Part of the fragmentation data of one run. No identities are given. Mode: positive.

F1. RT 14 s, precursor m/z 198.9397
mz Height
84.9598 178
134.9989 156
153.0094 116
162.9939 316
172.9784 120
181.9885 42
190.9886 1000
191.9891 106
194.9820 50

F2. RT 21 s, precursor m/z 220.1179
mz Height
56.0499 102
60.0448 86
70.0654 334
72.0811 377
74.0604 807
81.0702 76
82.0652 99
84.0807 142
84.9598 101
86.0601 120
86.0965 817
87.0443 104
94.0653 251
100.0758 103
101.0597 197
110.0597 75
112.0756 439
118.0860 137
120.0655 90
130.0862 146
138.0911 80
144.1018 90
156.1019 110
160.0969 204
173.1282 112
174.0774 97
174.1134 235
175.0861 103
176.0472 76
184.0971 119
184.1320 77
193.0029 99
202.1075 100
202.1434 177
211.0139 88
220.1196 1000

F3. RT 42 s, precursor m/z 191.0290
mz Height
55.0547 79
62.9823 55
67.0547 77
84.0042 51
146.0592 81
162.0547 98
165.0503 120
191.0290 1000

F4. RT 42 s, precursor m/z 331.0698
mz Height
55.9601 62
102.0895 59
134.9351 65
141.0221 61
185.0119 187
196.2067 67
203.0226 1000
221.0335 480
331.0710 211

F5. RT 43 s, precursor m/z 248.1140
mz Height
85.9615 70
108.1473 61
230.1021 120
235.0663 69
248.1138 1000

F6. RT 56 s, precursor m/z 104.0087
mz Height
60.9869 63
78.9973 182
84.9600 35
97.0077 1000
99.0032 73

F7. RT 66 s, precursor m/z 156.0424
mz Height
72.9373 56
90.9476 35
110.0712 40
113.9637 91
128.0494 292
131.9741 40
138.0913 39
146.0600 1000
147.0631 40
156.0421 82

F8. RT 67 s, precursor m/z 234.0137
mz Height
52.3096 47
62.9822 107
74.4638 48
127.2442 52
140.3818 61
180.4548 61
190.0239 949
234.0140 1000

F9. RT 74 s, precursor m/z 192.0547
mz Height
162.0550 215
163.0585 1000
164.0611 115
192.0551 156

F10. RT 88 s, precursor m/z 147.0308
mz Height
97.0076 51
122.0194 78
124.0150 1000
142.0255 126
147.0316 43

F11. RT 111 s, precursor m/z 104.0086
mz Height
58.0656 35
60.9869 70
78.9972 146
84.9599 39
97.0076 1000
99.0034 80

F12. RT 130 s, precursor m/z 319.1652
mz Height
85.0075 55
119.0613 71
123.1051 63
168.8049 77
181.7953 63
219.1143 298
280.7873 71
319.1644 1000

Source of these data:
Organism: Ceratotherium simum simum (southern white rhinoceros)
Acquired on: Q Exactive
Sex: female
Setting: zoo
Method: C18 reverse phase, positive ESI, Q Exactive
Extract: methanol-water (1:1)
Health: healthy
Material: feces
Latitude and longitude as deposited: 32.88 N, 117.23 W
Project: SD Zoo - Rhino fecal samples 2019
MassIVE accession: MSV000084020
